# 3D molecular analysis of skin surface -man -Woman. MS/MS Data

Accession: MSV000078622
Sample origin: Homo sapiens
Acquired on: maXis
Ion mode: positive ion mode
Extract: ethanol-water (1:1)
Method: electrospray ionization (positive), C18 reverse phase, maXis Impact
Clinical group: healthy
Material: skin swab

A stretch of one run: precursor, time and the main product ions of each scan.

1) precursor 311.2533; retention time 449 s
++++ (> 50 %): 309.1631,296.3260,269.9687,259.2365,237.2221,224.1728,195.1460,192.0195,188.0740,150.0700,143.0848,129.0683,123.0794,121.0629,112.8947,100.9002,78.0269. +++ (15–50 %): 134.9242.

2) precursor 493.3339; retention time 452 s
++++ (> 50 %): 413.3233. +++ (15–50 %): 460.8022,460.3075,414.3287. ++ (4–15 %): 491.7936,491.3349,490.7928,490.2997,461.3003,415.3228,395.2263,367.8762,330.3116,287.1513,286.1437,225.1516,176.1925,163.0728.

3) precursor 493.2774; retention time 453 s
++++ (> 50 %): 413.3224. +++ (15–50 %): 460.2969,414.3304. ++ (4–15 %): 491.2893,490.2961,468.2839,460.8009,415.3327,414.3680,413.0590,395.3413,392.1620,358.6545,305.6704,291.2333,259.1537,221.2652,133.0835.

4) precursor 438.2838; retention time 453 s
++++ (> 50 %): 438.2879. + (≤ 4 %): 436.3152,435.7956,428.2976,427.2894,418.3304,398.2037,353.2230,340.7025,340.2072,330.2322,329.1810,306.2588,288.1641,285.1515,226.9592,210.1145,161.1216.

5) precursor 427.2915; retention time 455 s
++++ (> 50 %): 425.2172. +++ (15–50 %): 425.3367,425.2862,418.3017,411.3633,397.2429,376.1758,349.3189,336.3290,329.1818,327.1504,318.6918,311.2935,309.2615,268.7833,210.1202,188.1070,145.1015.

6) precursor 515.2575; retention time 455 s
++++ (> 50 %): 435.3680,350.2571. +++ (15–50 %): 513.5529,513.3453,495.2929,476.2466,467.1301,360.2921,355.2361,353.2694,350.8644,350.7503,331.2047,314.2764,313.2027,295.1900,239.1446,133.0873.

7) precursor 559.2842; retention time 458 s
++++ (> 50 %): 559.2841,557.0873,479.3932. +++ (15–50 %): 557.5867,557.3788,557.3451,556.8246,546.0707,545.8229,479.5525,373.2662,353.2575,285.2785,284.1803,282.2710,266.1137,216.9222,167.1027.

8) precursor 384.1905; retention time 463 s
++++ (> 50 %): 384.1926. ++ (4–15 %): 382.2916,369.3977,368.3867,367.3681,349.3668,342.1316,335.9491,325.6900,312.1836,297.3582,272.0716,222.1747,209.0596,174.9001,165.9752,160.8587,90.8760.

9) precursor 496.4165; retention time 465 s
++++ (> 50 %): 480.3946,479.3913. +++ (15–50 %): 496.4234,480.2842,458.7820,437.1726,373.3387,344.1107,324.9641,283.1693,266.1912,226.9492,221.1370,197.2392,177.1230,171.1090,133.0860. ++ (4–15 %): 493.1982.

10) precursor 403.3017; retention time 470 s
++++ (> 50 %): 171.1379. ++ (4–15 %): 394.3438,389.3049,383.7094,367.3451,358.3033,259.1564,221.1316,195.0653,172.1429,171.1041,166.9536,127.1108,109.1056. + (≤ 4 %): 173.8907.

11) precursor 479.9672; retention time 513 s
++++ (> 50 %): 479.9703. ++ (4–15 %): 478.3360,462.2690,234.1333. + (≤ 4 %): 478.3065,477.9419,477.4289,477.3463,473.3106,464.0509,463.3994,450.2674,443.3048,398.3188,377.2122,373.2709,339.3289,188.1043.

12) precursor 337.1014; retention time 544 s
++++ (> 50 %): 337.1035. +++ (15–50 %): 335.1808,321.3120,303.3083,288.3361,268.2579,251.0883,238.1489,209.1834,207.2047,154.1844,137.1272,97.1059. ++ (4–15 %): 270.9508,184.1694.

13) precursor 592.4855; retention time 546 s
++++ (> 50 %): 592.4921. +++ (15–50 %): 590.8833,590.4066,589.8822,568.6998,555.3607,554.3917,438.9270,397.2302,329.2482,320.8599,303.2074,249.0798,247.8688,241.8672,230.9187,169.1880,115.9861.

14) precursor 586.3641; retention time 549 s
++++ (> 50 %): 583.9001,583.4015,582.8994. +++ (15–50 %): 584.7261,584.3652,584.1196,583.7493,581.1410,554.3700,539.3381,447.8663,442.1519,441.3237,317.1615,288.1903,260.2467,241.1558,231.0971.

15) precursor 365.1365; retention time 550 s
++++ (> 50 %): 365.1339. +++ (15–50 %): 158.9642. ++ (4–15 %): 363.2160,347.2788,341.7374,319.2776,308.1068,304.8141,295.9558,252.8857,243.0883,226.9558,223.0386,187.0244,143.0894.

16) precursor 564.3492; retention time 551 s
++++ (> 50 %): 564.3546,430.9157,226.9488. +++ (15–50 %): 562.4785,562.4115,562.3701,561.8874,561.4091,561.3919,561.0447,532.3469,529.6997,526.8177,383.0129,362.9341,354.1833,295.0810,158.9606.

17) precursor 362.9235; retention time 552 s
++++ (> 50 %): 226.9509,158.9654. +++ (15–50 %): 361.3290,361.2155,315.0046,305.1042,294.9379,292.9586,126.1080,90.9770. ++ (4–15 %): 229.2232,207.8879.

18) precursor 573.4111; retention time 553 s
++++ (> 50 %): 573.4096,571.7062. +++ (15–50 %): 571.4827,571.4476,571.3934,571.3607,570.8636,566.4022,565.8831,565.3795,538.8918,538.3837,408.6620,371.1594,317.1698,294.9341,169.1265,119.0851.

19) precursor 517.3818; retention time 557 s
++++ (> 50 %): 517.3868. +++ (15–50 %): 515.3655,514.9683,425.0274,381.2990,287.7340,233.1120,228.9566,164.1491,162.8283. ++ (4–15 %): 447.8994,407.6908,395.3832,383.1785,261.1494,251.1192,232.1055,159.1865.

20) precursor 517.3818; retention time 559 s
++++ (> 50 %): 517.3794. +++ (15–50 %): 450.0421,145.1850. ++ (4–15 %): 515.4384,515.3517,511.7532,441.8964,441.3652,379.9207,337.1023,294.9464,269.8505,243.9410,234.1187,233.1198,226.9439,196.1116,138.0888.

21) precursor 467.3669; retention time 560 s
++++ (> 50 %): 467.3694. ++ (4–15 %): 465.3578,429.3718,416.2836,413.7858,391.8254,380.1883,361.6824,361.4478,264.2561,235.2484,173.1301,170.8487,157.1041,153.1625,149.0984,121.0999,86.9740.

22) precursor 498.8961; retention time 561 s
++++ (> 50 %): 226.9502. +++ (15–50 %): 497.3729,497.2732,497.2377,496.3069,362.9971,343.7047,341.1817,320.1064,277.1046,270.1153,226.1674,188.1036,158.9618. ++ (4–15 %): 496.3859,378.4517,294.9359,154.0901.

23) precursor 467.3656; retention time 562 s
++++ (> 50 %): 467.3668. +++ (15–50 %): 465.3730. ++ (4–15 %): 465.2844,465.2200,465.1642,463.0674,445.1695,430.3698,429.3885,397.2213,370.4175,356.1542,352.1913,343.2506,332.9342,332.2518,310.3110,227.0600.

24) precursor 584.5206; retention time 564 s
++++ (> 50 %): 584.5274,255.2264. +++ (15–50 %): 582.2819,581.6961,581.4737,562.3840,561.3790,427.2619,405.2825,362.9261,311.9222,311.0054,293.9929,283.2608,256.2352,227.1988,226.9459,176.0701.

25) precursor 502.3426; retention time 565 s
++++ (> 50 %): 502.3464. +++ (15–50 %): 500.4242,499.3660,483.0048,466.3243,459.3228,458.3252,388.8414,367.7979,351.1870,295.9482,294.9415,227.9506,226.9416,158.9604. ++ (4–15 %): 499.3073,478.9801,363.9232.

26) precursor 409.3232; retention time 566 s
++++ (> 50 %): 409.3268. ++ (4–15 %): 407.3452,407.1845,403.7618,366.8790,276.9389,174.8022,116.1532. + (≤ 4 %): 384.2467.

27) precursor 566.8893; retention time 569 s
++++ (> 50 %): 362.9242,226.9523. +++ (15–50 %): 564.6376,430.9149,371.3269,363.9198,337.0991,331.2196,294.9368,287.0934,243.1691,227.9522,108.1431,90.9804. ++ (4–15 %): 495.3320,365.1472,296.9875,291.2972.

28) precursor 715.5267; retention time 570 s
++++ (> 50 %): 715.5323. +++ (15–50 %): 713.4996,713.0089,711.3695,648.5524,647.4665,411.3442,264.8551,255.0519. ++ (4–15 %): 713.9736,712.5645,712.0280,669.0819,641.7865,549.4427,443.8944,430.9200,283.2617.

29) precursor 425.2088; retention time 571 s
++++ (> 50 %): 425.2122. +++ (15–50 %): 423.3470,423.3183,365.1848,351.2325,259.1977,242.8462,218.9288,188.9044,184.8882,177.1602,162.0521. ++ (4–15 %): 406.2095,364.9338,210.0532,124.9388.

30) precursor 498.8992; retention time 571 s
++++ (> 50 %): 226.9495. +++ (15–50 %): 496.8297,457.3552,454.3380,362.9299,296.9769,250.8797,227.9700,158.9607. ++ (4–15 %): 496.3197,458.3177,405.7403,365.1164,295.1003,294.9535,292.0617,250.0733,226.9780.

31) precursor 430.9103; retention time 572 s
++++ (> 50 %): 226.9487. +++ (15–50 %): 362.9262,295.1752,294.9649,294.9392,227.9457,227.0013,171.1115,145.0889,111.0830. ++ (4–15 %): 429.3428,429.1570,428.3616,390.3650,364.9297,329.3632,320.8759,90.9859.

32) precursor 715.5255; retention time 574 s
++++ (> 50 %): 715.5232,713.9855,713.4857,713.1171,226.9432. +++ (15–50 %): 713.8397,711.4692,690.8217,685.4857,673.4751,661.6833,648.5589,648.4743,647.5538,621.4035,379.1993,321.8680,242.9236.

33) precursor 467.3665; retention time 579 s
++++ (> 50 %): 467.3674. ++ (4–15 %): 465.2979,465.1476,464.5126,463.2351,449.1305,448.7636,441.3317,401.1109,196.0782,84.9259. + (≤ 4 %): 383.2800,242.1302.

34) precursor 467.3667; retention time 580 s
++++ (> 50 %): 465.3640,422.1406,365.3149,158.9660. +++ (15–50 %): 432.5005,431.7722,243.9366,226.9499. ++ (4–15 %): 201.0286.

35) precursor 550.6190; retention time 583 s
++++ (> 50 %): 550.6260. +++ (15–50 %): 298.3449. ++ (4–15 %): 299.3484,142.9373. + (≤ 4 %): 548.4363,547.5325,504.4905,485.3628,476.0853,467.0736,449.8192,419.0994,381.2976,380.2163,337.1066,296.3287,267.9547,243.8432.

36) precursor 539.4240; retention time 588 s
++++ (> 50 %): 539.4284. +++ (15–50 %): 537.8582,537.3720. ++ (4–15 %): 537.4710,536.6220,529.8403,519.4371,466.9402,336.9334,270.3122,269.9589,268.9232,256.2617,226.9588,224.1400,200.9072,194.9848,158.9735.

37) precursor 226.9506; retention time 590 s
++++ (> 50 %): 158.9608. +++ (15–50 %): 212.1271,162.9989,90.9748. ++ (4–15 %): 160.1452.

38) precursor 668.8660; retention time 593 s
++++ (> 50 %): 430.9164,283.2611,226.9478. +++ (15–50 %): 667.0054,666.7812,666.4130,648.7724,648.1085,644.3946,620.9016,598.4045,505.8799,498.9026,365.1384,362.9159,311.2935,309.2704,226.7780.

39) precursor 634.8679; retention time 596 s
++++ (> 50 %): 430.9150,362.9298. +++ (15–50 %): 634.8742,632.4353,590.0674,589.7338,536.6895,498.9037,464.3083,363.9405,355.2925,319.2180,294.9359,230.9283,226.9503,158.9607. ++ (4–15 %): 377.2885,227.9491.

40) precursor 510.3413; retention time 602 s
++++ (> 50 %): 510.3436. +++ (15–50 %): 507.9432,507.8583,499.3542,485.3147,474.7964,465.2816,265.1569,188.0986. ++ (4–15 %): 507.2661,501.3616,486.1262,444.3105,440.8728,409.2646,285.2787,158.9635,119.9334.

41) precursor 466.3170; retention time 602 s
++++ (> 50 %): 466.3160. +++ (15–50 %): 450.8414,442.1316,427.2183,385.3058,362.8994,298.1620,221.1376. ++ (4–15 %): 230.8947.

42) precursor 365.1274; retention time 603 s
++++ (> 50 %): 268.0232,158.9635. +++ (15–50 %): 221.2501,122.0438.

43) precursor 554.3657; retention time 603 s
++++ (> 50 %): 554.3671,551.6197. +++ (15–50 %): 552.7054,552.6493,552.4982,552.3620,551.8835,551.4241,551.3399,550.6625,543.8831,543.3820,540.8979,518.3405,495.5099,394.3048,299.2561,221.1348.
